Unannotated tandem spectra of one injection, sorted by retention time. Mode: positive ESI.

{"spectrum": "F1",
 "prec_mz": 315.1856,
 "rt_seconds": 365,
 "peakList": [[127.8584,703],[150.0715,676],[184.8933,635],[196.9711,176],[207.1249,473],[216.1741,500],[223.1133,676],[244.0443,1000],[245.0712,500],[261.0234,554],[295.2328,513],[313.2103,595],[315.1818,513]]}

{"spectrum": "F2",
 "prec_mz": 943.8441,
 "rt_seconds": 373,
 "peakList": [[135.0052,857],[291.1511,918],[341.1979,714],[359.0358,837],[371.1648,776],[396.9586,673],[397.0696,959],[424.9632,735],[453.9901,837],[474.8826,673],[485.8690,796],[588.8306,857],[712.8669,694],[726.9144,694],[738.0844,898],[740.7792,1000],[804.0019,694],[819.8331,939],[820.8419,653],[831.7963,755],[859.8646,857],[861.9549,939]]}

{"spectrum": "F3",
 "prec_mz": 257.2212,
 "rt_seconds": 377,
 "peakList": [[161.9654,500],[177.1696,916],[213.9244,433],[218.0127,966],[222.2553,816],[224.1431,650],[228.7637,333],[229.0557,400],[237.2104,816],[238.1983,1000],[241.1064,650]]}

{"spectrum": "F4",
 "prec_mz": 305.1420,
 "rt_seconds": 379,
 "peakList": [[107.9668,1000],[173.1246,807],[209.0167,772],[259.2617,333],[259.9895,544],[261.0816,474],[272.8707,614],[279.9439,842],[303.1808,544],[303.2398,596]]}

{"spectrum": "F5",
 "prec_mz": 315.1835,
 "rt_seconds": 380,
 "peakList": [[98.0277,967],[135.0028,590],[199.9146,377],[227.0363,574],[229.0768,721],[232.9815,279],[254.9286,475],[255.1701,475],[281.0136,1000],[291.0356,738],[294.9698,492],[299.1713,525],[313.1996,525]]}

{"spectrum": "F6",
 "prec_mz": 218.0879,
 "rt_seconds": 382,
 "peakList": [[113.0114,574],[131.0006,558],[133.9367,377],[135.0152,803],[159.9532,525],[162.1046,836],[180.1057,722],[189.0182,295],[193.0806,1000]]}

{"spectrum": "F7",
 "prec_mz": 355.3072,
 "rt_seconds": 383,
 "peakList": [[120.9718,306],[135.0029,380],[147.0907,322],[181.9640,397],[213.0144,355],[220.9874,438],[236.0870,413],[237.1154,314],[253.1873,306],[280.3169,50],[303.2639,347],[310.0907,231],[310.9147,331],[310.9989,273],[313.3018,289],[315.2880,298],[331.3056,289],[337.1372,107],[338.3368,397],[353.2665,1000],[353.3575,372]]}

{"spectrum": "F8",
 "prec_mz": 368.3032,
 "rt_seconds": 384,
 "peakList": [[133.9829,625],[159.0862,946],[171.1560,821],[174.9991,1000],[184.0827,571],[195.8892,893],[207.2225,607],[225.1871,571],[241.2146,750],[244.9781,875],[262.0213,911],[273.9796,679],[280.9670,750],[287.0166,929],[300.9328,625],[305.0200,929],[310.0241,732],[327.1980,643],[327.2263,964],[338.2417,643],[347.0748,571],[351.3214,786]]}

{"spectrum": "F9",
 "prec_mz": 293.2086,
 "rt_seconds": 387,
 "peakList": [[112.1144,78],[130.9940,86],[135.0284,80],[140.1093,84],[144.8525,61],[159.1592,55],[160.1020,111],[160.1363,1000],[161.1354,208],[189.0185,63],[211.9761,111],[229.9966,71],[231.0903,94],[231.9064,107],[268.1709,67],[273.2145,164],[274.2236,73],[277.2305,92],[287.0033,86],[291.1581,88],[291.2310,69],[293.2092,61]]}

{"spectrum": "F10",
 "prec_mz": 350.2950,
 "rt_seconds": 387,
 "peakList": [[159.0211,480],[160.1372,923],[189.9498,461],[219.0749,634],[265.9693,788],[308.1038,1000],[308.2296,538],[311.0449,500],[319.8522,269],[321.3202,865]]}

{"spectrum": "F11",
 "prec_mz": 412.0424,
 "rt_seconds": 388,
 "peakList": [[82.0454,328],[136.9195,707],[153.8346,724],[216.0078,104],[278.1059,500],[288.1946,552],[309.3275,518],[343.1307,466],[350.8817,569],[368.3641,500],[375.8648,500],[393.3434,1000],[397.2880,586],[403.9875,241],[404.4276,362],[408.0856,310],[410.1907,793],[410.2794,518],[410.3681,466]]}

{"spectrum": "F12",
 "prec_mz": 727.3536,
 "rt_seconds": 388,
 "peakList": [[135.0076,660],[203.0416,529],[249.1665,717],[252.9185,755],[294.2050,698],[306.9871,529],[345.3201,736],[368.9907,529],[388.2137,660],[410.9690,509],[515.8292,679],[547.9608,623],[551.1516,585],[614.6970,830],[640.8570,509],[648.6588,509],[650.9770,793],[653.2638,1000],[662.1539,509],[671.9241,774],[680.2650,642],[708.0619,491]]}

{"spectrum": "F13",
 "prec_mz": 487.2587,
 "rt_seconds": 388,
 "peakList": [[216.9095,611],[230.8544,685],[233.9548,870],[255.9816,574],[279.0293,648],[285.8078,889],[287.1483,907],[315.0728,833],[315.2105,833],[319.1373,815],[352.8826,648],[398.8643,537],[399.0272,574],[404.1795,815],[416.2991,703],[419.0035,741],[451.1034,593],[484.3135,555],[485.1197,666],[485.2930,1000],[485.3651,1000],[485.4528,593]]}

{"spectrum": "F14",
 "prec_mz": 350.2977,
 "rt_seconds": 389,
 "peakList": [[109.0924,1000],[134.0496,136],[135.0005,932],[157.1171,545],[168.1727,818],[245.1712,341],[289.1477,909],[290.9439,864],[307.2570,818],[315.2879,978],[334.8975,909]]}

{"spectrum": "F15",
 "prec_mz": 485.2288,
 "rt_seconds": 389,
 "peakList": [[124.9946,1000],[128.1557,759],[198.1068,741],[231.0780,666],[281.2472,500],[340.9442,481],[348.0430,759],[370.8887,611],[371.1609,204],[372.9688,592],[391.8879,426],[401.8142,444],[411.3680,592],[413.1862,685],[424.2947,537],[426.1084,741],[442.2541,870],[449.7768,463],[466.8164,704],[482.2700,592]]}

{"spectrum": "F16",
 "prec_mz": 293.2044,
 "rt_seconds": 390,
 "peakList": [[98.0750,134],[114.1014,167],[119.0122,156],[119.0599,126],[136.0800,108],[140.1090,89],[142.1278,102],[149.8498,105],[151.0189,89],[158.1238,105],[160.1352,1000],[163.1552,110],[205.0111,132],[229.9026,105],[234.0518,142],[265.2003,94],[273.0414,108],[273.2112,328],[274.2231,153],[279.8871,116],[283.9063,151],[291.2255,137]]}

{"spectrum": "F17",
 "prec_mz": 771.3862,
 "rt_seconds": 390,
 "peakList": [[102.1202,836],[214.1164,891],[243.1189,582],[261.9953,600],[262.9883,818],[287.1579,636],[302.8792,818],[303.1425,600],[353.0166,509],[372.7764,582],[387.0299,582],[435.2222,927],[448.1995,491],[507.2813,654],[578.8242,600],[582.3772,1000],[637.0381,491],[641.8992,527],[679.0966,527],[685.3708,782],[693.1494,782],[751.5250,673]]}

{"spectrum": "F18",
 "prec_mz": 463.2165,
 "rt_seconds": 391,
 "peakList": [[132.9896,731],[135.0028,673],[222.1009,115],[227.1981,212],[292.9226,673],[300.8601,115],[355.0835,635],[358.0407,288],[371.7590,1000],[381.1449,692],[384.2202,673],[396.2686,596],[400.9369,962],[403.3672,750],[413.9832,789],[417.0620,711],[420.9807,865],[432.4079,115],[461.2350,962]]}

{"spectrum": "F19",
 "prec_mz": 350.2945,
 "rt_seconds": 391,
 "peakList": [[105.0730,721],[132.0709,824],[135.0074,735],[136.9147,235],[218.1771,206],[234.9325,441],[239.1635,309],[274.1506,147],[290.2348,1000],[291.9561,280],[310.1746,721],[348.2025,559],[348.2879,456]]}

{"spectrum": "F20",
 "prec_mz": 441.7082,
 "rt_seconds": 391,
 "peakList": [[108.0908,729],[240.9579,729],[264.7792,792],[280.0269,875],[300.2081,708],[304.9746,750],[321.2233,646],[347.1635,292],[351.1123,771],[354.9860,1000],[364.9417,917],[367.2605,625],[372.1735,771],[375.9490,625],[380.9856,708],[383.8536,312],[385.1022,208],[386.2043,479],[390.8248,521],[423.2253,771],[430.7749,375],[439.1917,354]]}

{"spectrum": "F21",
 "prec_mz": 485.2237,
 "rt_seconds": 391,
 "peakList": [[129.0515,107],[213.1275,357],[330.9650,1000],[338.7686,446],[341.8596,411],[347.9352,804],[351.0937,697],[361.0215,839],[381.1604,625],[383.1638,536],[418.2211,250],[418.7299,268],[419.1902,625],[419.2269,661],[419.2717,429],[419.6833,304],[426.0260,768],[452.2784,821],[464.1800,429],[482.2872,554],[483.3191,697],[485.2240,572]]}

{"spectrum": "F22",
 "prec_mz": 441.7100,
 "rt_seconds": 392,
 "peakList": [[133.0699,625],[230.9931,646],[274.0221,917],[308.9841,1000],[315.1782,729],[320.8881,896],[321.9799,833],[322.2191,896],[324.9073,917],[326.9048,458],[339.0983,333],[359.2466,688],[363.3127,854],[372.9570,375],[374.9426,625],[377.0263,875],[384.8406,583],[401.7820,312],[406.1897,896],[406.9079,271],[407.1608,438],[426.3340,646]]}

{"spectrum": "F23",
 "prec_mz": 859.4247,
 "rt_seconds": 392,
 "peakList": [[260.9527,724],[300.9947,707],[306.9691,638],[325.0688,827],[331.2112,827],[364.1666,655],[365.2192,1000],[427.9174,672],[431.0269,1000],[487.9016,845],[514.9337,845],[537.2844,689],[543.9610,741],[544.1374,689],[555.2882,845],[569.9296,948],[630.8202,931],[721.9913,983],[727.1443,672],[746.8080,707],[765.8748,621],[787.4641,621]]}

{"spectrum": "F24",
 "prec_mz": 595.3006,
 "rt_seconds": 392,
 "peakList": [[82.9344,754],[135.0051,421],[315.2312,596],[379.8561,824],[388.8955,614],[389.9755,1000],[390.8602,509],[402.8836,456],[425.2213,491],[509.2328,561],[511.2330,702],[523.2897,105],[523.9454,772],[538.1611,561],[545.9911,649],[552.9273,754],[564.2430,842],[591.4308,509],[592.3748,351],[593.3003,649],[593.3391,333]]}

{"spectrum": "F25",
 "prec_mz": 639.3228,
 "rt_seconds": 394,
 "peakList": [[135.0072,776],[141.0574,672],[169.0897,836],[186.0775,687],[199.0945,1000],[200.1029,582],[215.0957,582],[243.0659,986],[243.1124,627],[277.1006,821],[301.1636,582],[351.8880,657],[386.7868,642],[456.9792,582],[469.7612,642],[491.9358,687],[503.1523,597],[529.9016,567],[547.8661,672],[553.2917,776],[611.3253,672],[621.3641,627]]}

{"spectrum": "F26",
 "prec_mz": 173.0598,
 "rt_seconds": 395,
 "peakList": [[103.0370,558],[114.9083,1000],[125.1368,327],[126.1428,770],[130.1455,770],[141.9829,711],[150.8965,577],[155.9939,731],[171.0620,827],[173.0562,443]]}

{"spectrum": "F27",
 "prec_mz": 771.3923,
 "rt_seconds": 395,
 "peakList": [[270.9768,438],[394.9779,750],[440.9988,687],[469.0239,578],[577.0391,531],[599.8419,531],[600.0612,625],[609.6389,500],[610.0025,594],[621.8801,484],[639.0883,453],[647.9020,438],[679.1892,719],[679.4382,703],[690.2074,1000],[724.4952,640],[728.9263,687],[730.4799,703],[738.9158,453],[741.8994,640],[747.0521,640],[768.1778,578]]}

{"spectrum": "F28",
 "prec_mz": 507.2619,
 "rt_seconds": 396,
 "peakList": [[132.9895,763],[210.0361,796],[325.7291,678],[357.9313,661],[374.2107,610],[387.1980,610],[388.0560,644],[390.9151,576],[420.2173,678],[420.9990,729],[422.2144,780],[427.9543,576],[432.1801,746],[440.1428,559],[449.7931,644],[463.9354,576],[464.8831,593],[465.9735,576],[467.8096,644],[477.5830,678],[485.8376,1000],[505.3377,610]]}

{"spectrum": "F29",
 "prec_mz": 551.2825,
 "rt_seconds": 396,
 "peakList": [[113.9717,565],[131.9131,739],[184.8554,565],[340.9218,761],[349.2204,761],[359.0390,782],[366.9743,456],[375.1852,804],[413.2707,1000],[415.9409,630],[423.8803,717],[428.9057,522],[436.9714,674],[458.9980,869],[465.2564,935],[466.9578,652],[468.2272,782],[473.9890,826],[491.9889,935]]}

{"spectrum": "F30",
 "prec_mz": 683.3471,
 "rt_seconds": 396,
 "peakList": [[135.0073,593],[243.1249,729],[252.9147,729],[259.1331,779],[264.9377,746],[271.1440,983],[295.1096,492],[314.9944,695],[330.2809,1000],[351.2091,763],[353.9966,746],[355.0495,542],[479.2544,542],[489.8065,712],[512.9530,610],[555.9352,695],[556.8928,559],[568.8989,542],[600.2955,746],[606.8907,712],[619.2282,779],[635.3412,627]]}

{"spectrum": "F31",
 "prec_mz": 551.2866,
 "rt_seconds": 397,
 "peakList": [[247.0064,904],[281.0566,769],[332.9480,885],[339.9488,673],[348.8709,635],[357.0959,731],[359.0276,923],[422.9180,635],[430.9233,1000],[438.7994,615],[440.1260,635],[449.7171,615],[461.1491,635],[476.1272,692],[510.4861,885],[510.8773,635],[511.2822,635],[525.9649,885],[538.5394,846],[549.2552,635],[549.3345,866],[549.4091,731]]}

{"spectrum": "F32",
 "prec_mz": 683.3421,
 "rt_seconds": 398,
 "peakList": [[197.2196,120],[216.9676,760],[296.9550,740],[300.9461,900],[313.1957,600],[353.2818,820],[375.2036,820],[391.1944,660],[400.9047,500],[405.1193,800],[438.0453,700],[469.7095,120],[484.0015,400],[549.9036,420],[565.8604,580],[578.1728,540],[600.7733,680],[603.1755,380],[611.3649,1000],[626.0308,860],[665.3976,780]]}

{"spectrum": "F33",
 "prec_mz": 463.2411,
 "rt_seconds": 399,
 "peakList": [[103.0774,931],[119.0250,104],[141.8881,862],[146.9070,276],[275.0010,569],[277.0475,724],[280.9564,707],[335.9575,604],[343.9190,724],[371.1755,673],[378.1859,759],[384.1963,1000],[395.8365,621],[418.9493,759],[422.9669,690],[443.7067,656],[460.2776,517],[460.6875,431]]}

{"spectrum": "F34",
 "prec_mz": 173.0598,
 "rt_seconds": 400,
 "peakList": [[107.0671,1000],[115.0406,892],[130.0389,652],[147.0567,544],[157.9987,978]]}

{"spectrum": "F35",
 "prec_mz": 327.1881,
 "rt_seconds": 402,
 "peakList": [[97.1039,457],[111.9709,600],[176.0271,429],[267.2686,543],[277.1771,1000],[284.7922,486],[285.2768,829],[285.9756,371],[286.0193,186],[286.2749,614],[289.1645,486],[325.2139,657]]}

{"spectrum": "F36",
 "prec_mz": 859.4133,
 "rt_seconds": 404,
 "peakList": [[135.0060,1000],[156.0038,717],[359.0322,887],[360.0349,623],[460.9268,641],[465.9904,793],[643.1594,623],[658.2609,981],[658.8073,717],[705.8746,698],[729.9688,641],[765.9235,660],[768.9224,811],[771.0041,755],[772.8452,830],[780.3428,623],[793.5730,830],[797.8785,585],[812.3218,943],[822.4316,793],[835.1727,793],[835.5523,585]]}

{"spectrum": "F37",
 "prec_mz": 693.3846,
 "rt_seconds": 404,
 "peakList": [[135.0040,882],[188.0917,627],[222.9556,784],[242.9914,863],[280.8797,569],[296.0160,941],[335.2575,627],[343.9006,745],[352.8591,490],[356.0249,431],[365.8314,922],[372.0464,569],[442.8981,549],[492.8453,431],[506.3757,1000],[522.0745,804],[538.0452,686],[538.9595,882],[557.8556,451],[578.8809,471],[628.8269,471],[645.0028,627]]}

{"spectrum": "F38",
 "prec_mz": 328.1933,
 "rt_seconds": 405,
 "peakList": [[156.0088,420],[207.2020,312],[224.9120,420],[229.2240,402],[249.2569,420],[259.2067,295],[266.2510,330],[267.2845,223],[285.2774,1000],[285.3429,98],[290.9332,303],[310.1006,250],[326.1636,277]]}

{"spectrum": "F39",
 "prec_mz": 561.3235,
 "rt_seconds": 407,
 "peakList": [[135.0121,841],[185.8688,636],[195.8668,136],[227.9427,727],[251.1080,136],[259.1686,772],[270.9804,750],[277.9297,772],[287.9443,523],[317.3867,727],[371.1531,613],[385.1765,841],[388.0956,932],[414.9557,1000],[433.1118,705],[477.9010,636],[499.7574,727],[500.8969,682],[504.5109,545],[558.2889,841],[559.4185,863]]}

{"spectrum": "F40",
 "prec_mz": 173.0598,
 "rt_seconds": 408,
 "peakList": [[107.9647,688],[108.0370,156],[129.1171,753],[130.0413,1000],[130.9710,507],[132.0070,507],[138.0556,636],[156.9499,675],[157.1270,481],[158.1213,403]]}

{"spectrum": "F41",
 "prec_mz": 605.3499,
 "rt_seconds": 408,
 "peakList": [[209.0482,880],[314.9381,800],[335.0649,1000],[340.9258,700],[353.0017,700],[367.9245,780],[409.9766,540],[420.8869,780],[435.1600,820],[438.8582,760],[468.9254,560],[469.9214,900],[485.8731,700],[550.9780,780],[572.8362,780],[582.3293,640],[582.4398,820],[588.6564,520],[601.0227,660],[602.2088,860],[603.2934,620],[603.4156,640]]}

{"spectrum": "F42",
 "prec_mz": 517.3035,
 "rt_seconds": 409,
 "peakList": [[283.8964,1000],[312.8333,500],[315.0052,731],[341.9001,596],[366.9479,865],[386.1887,693],[408.3463,615],[459.1945,789],[461.0128,635],[475.2249,808],[490.1416,731],[513.2374,269],[515.3539,308]]}

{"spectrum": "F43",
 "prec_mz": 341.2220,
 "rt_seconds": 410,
 "peakList": [[102.0880,982],[128.9498,304],[136.0104,571],[196.8399,589],[217.9684,911],[253.2314,1000],[256.1786,715],[257.2339,625],[265.1452,875],[298.3456,571],[299.1780,571],[300.1598,625],[308.9176,768],[339.2925,554],[341.2175,571]]}

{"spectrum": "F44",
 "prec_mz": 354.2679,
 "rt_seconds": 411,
 "peakList": [[150.9700,456],[200.8553,529],[249.7664,691],[262.8689,500],[264.8569,353],[266.0273,471],[288.9141,809],[313.0867,485],[313.2910,471],[331.1859,662],[331.2148,603],[331.2967,882],[338.3512,1000],[349.6707,279],[351.2863,397],[352.2841,750]]}

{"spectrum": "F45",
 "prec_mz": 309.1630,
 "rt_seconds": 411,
 "peakList": [[82.0452,442],[124.0884,537],[125.1035,442],[133.0997,463],[143.9961,610],[159.9733,63],[175.1358,358],[181.0818,410],[197.8350,63],[206.1151,305],[227.0931,295],[249.0592,442],[257.0010,126],[269.2012,316],[269.2534,410],[271.9573,463],[273.2518,232],[294.2420,379],[306.3139,137],[307.1399,421],[307.2211,1000],[307.2527,432]]}

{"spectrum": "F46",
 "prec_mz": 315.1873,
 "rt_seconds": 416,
 "peakList": [[88.9191,597],[135.0051,597],[153.0062,758],[160.9060,581],[164.9854,742],[173.0695,467],[196.9712,710],[198.9899,548],[201.8550,613],[209.9382,532],[241.0785,613],[245.0623,710],[257.1511,629],[267.1451,693],[269.2699,548],[275.1533,484],[281.1003,726],[281.1336,500],[295.2295,1000],[305.1206,548],[313.2091,597],[313.2699,726]]}

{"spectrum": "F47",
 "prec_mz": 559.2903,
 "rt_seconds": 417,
 "peakList": [[178.8927,321],[268.9858,571],[292.2316,911],[359.0241,411],[363.9236,482],[371.1606,554],[439.3710,107],[487.0493,714],[500.0909,554],[500.2022,1000],[512.9172,589],[513.7874,518],[515.8915,625],[527.5135,214],[529.9158,607],[545.2149,607],[554.3414,304],[556.4283,679],[557.2407,786],[557.4709,357]]}

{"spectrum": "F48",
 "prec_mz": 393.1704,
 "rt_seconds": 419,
 "peakList": [[163.1528,1000],[164.9855,428],[194.2106,122],[253.8908,796],[295.2297,898],[330.1332,673],[332.9413,877],[391.2069,857]]}

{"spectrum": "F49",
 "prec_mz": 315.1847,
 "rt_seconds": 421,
 "peakList": [[123.8315,239],[134.0657,324],[135.0097,577],[136.0615,479],[155.8996,437],[200.1706,563],[201.9256,239],[217.1056,423],[228.1920,352],[231.0990,366],[248.2309,521],[254.0999,479],[280.3300,479],[295.0961,577],[299.2538,549],[312.3759,366],[313.2109,1000],[313.2417,479]]}

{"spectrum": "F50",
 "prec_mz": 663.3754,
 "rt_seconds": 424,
 "peakList": [[270.9773,979],[292.9262,1000],[312.9462,702],[316.9261,766],[317.7698,596],[318.0359,575],[337.0825,511],[400.1008,702],[404.2152,511],[468.8567,851],[511.8456,830],[529.0004,575],[533.9045,851],[567.0074,702],[579.9646,660],[582.0991,787],[590.0238,511],[616.9483,787],[617.8433,468],[619.0261,979],[621.3999,575],[659.4882,617]]}

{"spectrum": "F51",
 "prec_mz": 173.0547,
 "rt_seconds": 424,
 "peakList": [[125.0324,1000],[148.9816,725]]}

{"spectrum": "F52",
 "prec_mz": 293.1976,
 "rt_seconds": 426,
 "peakList": [[87.9536,329],[119.0253,342],[140.1092,329],[160.1364,1000],[161.0905,201],[161.1334,309],[214.0847,221],[223.1256,242],[233.0607,289],[251.1714,369],[273.2247,530],[275.1437,215],[291.0969,295],[291.2633,309]]}

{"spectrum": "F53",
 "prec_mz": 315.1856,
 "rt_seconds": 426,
 "peakList": [[112.8572,837],[135.0029,674],[142.8405,490],[143.1142,571],[151.9645,816],[180.9161,1000],[187.1490,653],[243.0478,388],[253.2920,714],[269.9760,714],[308.9985,551],[313.1611,776],[313.2129,878]]}

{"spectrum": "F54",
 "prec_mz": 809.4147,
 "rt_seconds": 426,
 "peakList": [[135.0051,913],[208.2092,674],[347.9876,608],[422.8902,674],[455.8452,695],[464.0349,543],[465.0256,934],[509.2380,652],[524.9351,717],[606.3528,978],[625.9276,630],[626.8539,978],[655.8550,913],[669.8931,652],[699.8990,739],[714.2866,608],[728.8206,957],[744.9559,1000],[763.5151,826],[767.9700,804],[786.9237,608],[805.4362,608]]}

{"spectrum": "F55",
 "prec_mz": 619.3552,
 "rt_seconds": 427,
 "peakList": [[135.0237,524],[151.9865,606],[154.9719,737],[236.8919,721],[304.9714,557],[307.9150,869],[317.9863,623],[391.8684,656],[392.7947,737],[419.8428,754],[432.9879,442],[438.9170,393],[441.9280,574],[446.7351,1000],[449.0598,492],[459.6598,492],[479.0331,754],[491.2441,623],[502.9079,459],[514.9298,426],[555.5937,557],[573.4369,656]]}

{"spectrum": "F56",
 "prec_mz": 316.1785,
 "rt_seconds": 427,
 "peakList": [[94.9784,508],[184.8882,695],[227.1954,915],[229.0407,1000],[254.9605,576],[257.1864,864],[258.2470,458],[258.3141,559],[269.3191,542],[270.2702,627],[303.6766,627],[307.0427,508],[314.2043,695],[314.3806,542]]}

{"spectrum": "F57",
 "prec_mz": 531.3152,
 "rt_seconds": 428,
 "peakList": [[174.0291,1000],[229.1370,688],[301.0363,891],[324.9219,735],[361.9033,594],[398.9552,578],[423.0004,781],[442.1914,672],[443.9213,703],[452.4310,547],[457.0437,578],[466.0385,500],[470.8926,563],[487.0320,735],[491.1777,563],[497.9797,485],[498.9838,656],[518.0728,766],[527.2626,688],[528.3186,485],[529.3081,703],[529.3712,500]]}

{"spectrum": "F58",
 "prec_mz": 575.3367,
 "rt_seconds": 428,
 "peakList": [[132.9874,786],[135.0075,1000],[145.8912,107],[173.0774,643],[177.1193,375],[237.2012,714],[288.9177,607],[317.2095,643],[342.2426,589],[366.8299,536],[403.2435,607],[411.1017,607],[465.0318,446],[481.2785,750],[494.0928,339],[533.9504,589],[572.3602,732]]}

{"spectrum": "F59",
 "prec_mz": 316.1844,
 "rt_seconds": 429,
 "peakList": [[85.0242,429],[136.0082,732],[149.0617,732],[174.1393,464],[188.0292,1000],[190.9575,500],[196.9741,786],[215.0698,625],[216.9240,839],[243.0073,839],[247.8926,661],[251.0955,482],[256.9278,393],[258.8580,590],[296.3624,839],[314.2074,661],[314.3523,732]]}

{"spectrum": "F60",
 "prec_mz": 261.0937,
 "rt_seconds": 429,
 "peakList": [[132.9667,889],[176.0219,556],[218.1508,244],[220.9371,1000]]}

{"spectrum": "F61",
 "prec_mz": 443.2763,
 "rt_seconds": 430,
 "peakList": [[123.0930,686],[174.0841,686],[290.9132,804],[294.9731,530],[296.8970,922],[299.1953,608],[302.8135,333],[323.2130,883],[384.6612,157],[387.9583,510],[400.0210,569],[400.8692,902],[414.7692,667],[420.1891,431],[441.2481,1000],[441.2649,843],[441.2791,608],[441.2964,804],[441.7603,981]]}

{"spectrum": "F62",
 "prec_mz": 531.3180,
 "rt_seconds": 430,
 "peakList": [[132.0458,360],[158.9682,320],[173.0800,940],[272.1577,520],[280.9268,1000],[317.8406,660],[347.0042,720],[359.0317,880],[365.0254,920],[369.1775,660],[398.9590,540],[414.7408,640],[463.2116,820],[483.4898,120],[529.8151,940]]}

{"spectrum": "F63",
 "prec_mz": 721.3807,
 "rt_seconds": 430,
 "peakList": [[115.0599,333],[135.0051,592],[292.2453,296],[359.0280,1000],[418.9336,537],[434.2265,592],[495.9610,463],[554.9930,407],[563.8698,759],[575.9027,426],[587.9324,500],[607.0236,407],[655.1613,241],[655.2377,370],[663.0903,592],[664.8953,315],[703.8152,648],[714.6049,778],[717.4058,574],[719.8383,519]]}

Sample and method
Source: Homo sapiens
Instrument: maXis
Preparation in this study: Moist swabs (50% ethanol), extracted in ethanol-water (1:1); reverse-phase C18 LC, ESI positive, Bruker maXis Impact MS/MS.
Sample: material: skin swab
Title: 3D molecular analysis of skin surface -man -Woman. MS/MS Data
